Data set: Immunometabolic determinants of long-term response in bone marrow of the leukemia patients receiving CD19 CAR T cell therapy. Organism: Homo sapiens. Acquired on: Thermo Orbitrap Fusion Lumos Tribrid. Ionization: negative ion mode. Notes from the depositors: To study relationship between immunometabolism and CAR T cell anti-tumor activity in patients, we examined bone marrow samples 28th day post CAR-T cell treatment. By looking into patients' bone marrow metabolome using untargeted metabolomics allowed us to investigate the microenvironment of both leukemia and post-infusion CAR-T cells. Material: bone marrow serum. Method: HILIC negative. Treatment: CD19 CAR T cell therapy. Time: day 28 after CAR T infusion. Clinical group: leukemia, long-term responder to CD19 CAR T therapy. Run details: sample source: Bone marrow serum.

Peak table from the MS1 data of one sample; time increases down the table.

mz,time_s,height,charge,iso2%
255.108,555,8.5e5,1,-
96.976,555,2.2e5,-,-
337.111,555,1.1e5,-,-
159.023,555,8.6e4,-,-
350.156,555,8.3e4,-,-
369.198,555,8.0e5,1,-
112.937,555,7.7e5,-,-
293.063,555,4.7e5,-,-
347.216,555,1.8e5,-,-
156.078,555,1.8e5,-,-
271.081,555,1.4e5,-,-
521.328,555,9.6e4,-,-
263.940,555,9.3e4,-,-
174.101,555,8.8e4,-,-
203.067,556,3.5e5,-,-
260.089,556,3.3e5,1,-
259.022,556,2.8e5,-,-
293.054,556,6.0e5,-,-
227.101,556,5.6e5,-,-
233.078,556,4.3e5,-,-
341.192,556,3.4e5,-,-
236.023,556,2.3e5,-,-
313.186,556,2.2e5,-,-
216.919,556,1.8e5,-,-
572.281,556,1.6e5,-,-
110.025,556,1.4e5,-,-
241.086,556,1.1e5,-,-
315.036,556,1.0e5,-,-
287.030,556,7.9e4,-,-
228.063,556,7.5e4,-,-
302.052,557,1.2e6,-,-
320.062,557,1.1e6,-,-
369.039,557,7.3e5,1,8
265.048,557,3.2e5,-,-
240.051,557,2.8e5,-,-
146.095,557,8.4e4,-,-
488.989,557,7.6e4,-,-
111.009,557,5.3e5,1,-
113.021,557,1.6e5,-,-
173.009,557,1.3e5,-,-
470.670,558,3.2e5,2,-
194.039,558,1.8e5,1,-
88.988,558,1.8e5,-,-
115.004,558,1.8e5,-,-
418.030,558,1.6e5,-,-
118.999,558,8.4e4,-,-
79.957,558,5.4e5,-,-
97.959,558,5.1e5,-,-
196.932,558,4.6e5,-,-
195.927,558,4.2e5,-,-
176.917,558,4.2e5,-,-
252.915,558,2.6e5,-,-
176.934,558,1.4e5,-,-
314.877,558,1.4e5,-,-
265.919,558,1.3e5,-,-
292.895,558,1.2e5,-,-
330.842,558,1.0e5,-,-
114.028,559,2.0e5,-,-
336.859,560,3.8e5,-,-
218.905,560,2.2e5,-,-
238.891,560,2.4e5,-,-
275.089,560,2.0e5,-,-
251.032,560,2.0e5,-,-
293.045,560,1.4e5,-,-
178.963,560,1.1e5,-,-
189.052,560,1.1e5,-,-
358.841,560,1.1e5,-,-
209.030,560,8.1e4,-,-
310.054,560,6.8e4,-,-
227.101,561,4.7e5,1,-
253.032,561,3.8e5,1,-
132.030,561,3.2e5,-,-
146.046,561,2.3e5,-,-
260.873,561,2.2e5,-,-
195.050,561,1.7e5,-,-
287.030,561,1.4e5,-,-
336.869,561,1.1e5,-,-
313.186,561,1.0e5,-,-
273.014,561,9.4e4,-,-
213.086,561,5.0e5,1,-
200.945,561,1.8e5,-,-
299.170,561,1.8e5,-,-
261.073,561,1.5e5,-,-
319.063,561,1.4e5,-,-
243.062,561,1.3e5,-,-
265.057,561,1.3e5,-,-
259.022,561,1.2e5,-,-
238.901,561,1.1e5,-,-
285.154,561,1.1e5,-,-
179.038,561,1.0e5,-,-
275.014,561,8.5e4,-,-
96.970,562,8.9e5,-,-
318.094,562,2.1e5,-,-
94.981,562,1.7e5,-,-
78.959,562,4.9e5,-,-
302.147,562,2.5e5,-,-
96.976,562,1.7e5,-,-
145.062,562,1.3e5,-,-
251.041,562,1.2e5,-,-
305.048,562,1.2e5,-,-
255.108,562,8.2e4,-,-
324.129,562,7.7e4,-,-
156.997,562,6.7e4,-,-
172.958,563,6.2e5,-,-
119.017,563,2.6e5,-,-
232.925,563,1.7e5,-,-
154.947,563,1.5e5,-,-
208.935,563,1.2e5,-,-
166.984,563,1.1e5,-,-
282.948,563,7.0e4,-,-
274.141,563,5.4e5,1,-
353.060,563,4.7e5,-,-
296.123,563,1.8e5,-,-
247.057,563,1.6e5,-,-
229.047,563,1.5e5,-,-
117.056,563,1.2e5,-,-
128.035,563,1.0e5,-,-
375.042,563,8.7e4,-,-
73.029,564,6.1e5,-,-
260.125,564,1.6e5,-,-
341.966,564,8.4e4,-,-
281.045,564,6.6e4,-,-
171.066,564,1.3e5,-,-
318.020,565,9.6e5,1,9
175.018,565,3.3e5,1,-
177.034,565,1.3e5,-,-
394.006,565,9.1e4,-,-
143.046,565,8.7e4,-,-
415.987,565,8.7e4,-,-
120.012,565,9.4e5,1,4
358.966,565,2.0e5,-,-
151.985,565,1.9e5,-,-
74.007,565,1.7e5,-,-
336.985,565,1.4e5,-,-
380.947,565,1.1e5,-,-
86.025,565,6.6e4,-,-
501.023,566,2.2e5,1,16
358.976,566,2.0e5,-,-
523.005,566,1.8e5,1,19
544.987,566,9.0e4,-,-
103.004,566,7.6e4,-,-
336.994,566,7.3e4,-,-
276.972,566,6.7e4,-,-
161.093,566,8.4e4,-,-
343.002,568,3.2e5,1,10
380.958,568,2.0e5,1,-
390.041,569,7.0e5,1,8
412.023,569,2.7e5,1,-
447.063,571,7.8e5,1,7
73.029,571,6.1e5,-,-
469.045,571,2.7e5,1,-
304.061,571,7.5e4,-,-
482.103,572,1.9e5,1,-
307.151,573,9.0e4,-,-
154.947,575,1.9e5,-,-
172.958,576,7.6e5,-,-
232.925,576,3.0e5,-,-
208.935,576,1.8e5,-,-
196.994,576,1.4e5,-,-
237.871,576,8.7e4,-,-
194.989,576,1.2e5,-,-
223.020,576,1.1e5,-,-
178.973,577,2.1e5,-,-
323.146,577,1.6e5,1,-
73.029,578,6.1e5,-,-
210.931,578,7.4e4,-,-
295.005,578,6.9e4,-,-
231.979,578,2.5e5,-,-
240.871,578,1.2e5,-,-
282.958,578,1.1e5,-,-
299.006,578,9.6e4,-,-
174.954,578,9.1e4,-,-
260.976,578,8.4e4,-,-
299.030,579,8.7e4,-,-
254.961,579,8.2e4,-,-
173.958,579,7.9e4,-,-
132.996,583,8.6e4,-,-
73.030,583,5.6e5,-,-
485.199,583,8.9e4,1,-
290.088,585,1.3e5,-,-
73.029,586,5.9e5,-,-
260.963,586,1.5e5,-,-
238.870,586,9.3e4,-,-
234.872,586,8.1e4,-,-
184.010,587,1.5e5,-,-
254.997,587,8.1e4,-,-
318.983,588,2.1e5,1,-
313.027,588,8.1e4,1,-
462.993,588,7.4e4,1,-
236.992,589,8.8e5,1,16
485.049,589,2.0e5,1,50
460.995,589,1.3e5,-,-
285.026,589,1.2e5,-,-
320.972,589,1.1e5,-,-
178.960,589,8.9e4,-,-
261.029,589,8.5e4,-,-
397.009,589,7.4e4,1,-
461.996,589,6.9e4,-,-
284.030,589,1.4e5,-,-
159.015,589,1.2e5,1,-
